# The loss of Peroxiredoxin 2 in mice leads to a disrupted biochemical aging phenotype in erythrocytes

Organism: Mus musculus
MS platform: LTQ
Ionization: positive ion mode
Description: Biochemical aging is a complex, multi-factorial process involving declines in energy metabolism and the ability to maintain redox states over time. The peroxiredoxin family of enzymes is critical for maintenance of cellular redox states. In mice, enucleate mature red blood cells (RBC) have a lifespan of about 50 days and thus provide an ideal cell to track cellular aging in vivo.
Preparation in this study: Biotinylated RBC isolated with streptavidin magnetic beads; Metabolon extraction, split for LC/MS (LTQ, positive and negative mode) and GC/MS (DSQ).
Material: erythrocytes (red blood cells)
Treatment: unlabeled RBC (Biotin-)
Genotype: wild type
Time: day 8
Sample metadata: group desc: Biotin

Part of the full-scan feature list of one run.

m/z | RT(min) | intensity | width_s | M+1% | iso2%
233.2 | 4.56 | 3.4e4 | 3 | - | -
551.1 | 4.56 | 1.9e4 | 3 | - | -
295.2 | 4.57 | 2.0e4 | 19 | - | -
210.1 | 4.58 | 6.6e4 | 3 | - | -
269.1 | 4.58 | 5.6e4 | 2 | - | -
232.1 | 4.58 | 3.7e4 | 5 | - | -
240.1 | 4.58 | 3.5e4 | 3 | - | -
563.2 | 4.58 | 1.7e4 | 2 | 58 | -
208.2 | 4.58 | 5.2e4 | 3 | - | -
433.1 | 4.58 | 1.8e4 | 2 | - | -
619.2 | 4.58 | 1.3e4 | 2 | - | -
565.5 | 4.58 | 1.2e4 | 5 | - | -
572.9 | 4.59 | 1.9e4 | 4 | - | -
391.0 | 4.60 | 7.9e4 | 2 | - | -
388.0 | 4.60 | 7.2e4 | 2 | - | -
536.3 | 4.60 | 5.6e4 | 2 | 26 | 17
373.2 | 4.60 | 4.9e4 | 2 | 34 | -
371.1 | 4.60 | 2.7e4 | 2 | - | -
372.2 | 4.60 | 2.4e4 | 3 | - | -
578.1 | 4.60 | 2.1e4 | 2 | - | -
393.1 | 4.60 | 1.9e4 | 3 | - | -
465.2 | 4.60 | 1.8e4 | 2 | - | -
386.5 | 4.60 | 1.6e4 | 4 | - | -
468.0 | 4.60 | 1.3e4 | 2 | - | -
557.8 | 4.60 | 1.0e4 | 4 | - | -
284.2 | 4.60 | 4.8e4 | 2 | - | -
285.2 | 4.60 | 3.0e4 | 4 | - | -
286.2 | 4.60 | 1.9e4 | 22 | - | -
566.8 | 4.60 | 1.7e4 | 2 | - | -
376.2 | 4.60 | 1.2e4 | 7 | - | -
306.1 | 4.61 | 1.4e4 | 6 | - | -
677.4 | 4.61 | 1.3e4 | 2 | - | -
595.1 | 4.62 | 2.2e4 | 2 | - | -
596.1 | 4.62 | 1.7e4 | 2 | - | -
276.1 | 4.62 | 1.4e4 | 5 | - | -
567.5 | 4.62 | 1.4e4 | 4 | - | -
375.3 | 4.62 | 1.4e4 | 6 | - | -
329.3 | 4.63 | 4.6e4 | 2 | - | -
270.2 | 4.63 | 4.5e4 | 3 | - | -
645.8 | 4.63 | 3.0e4 | 2 | - | -
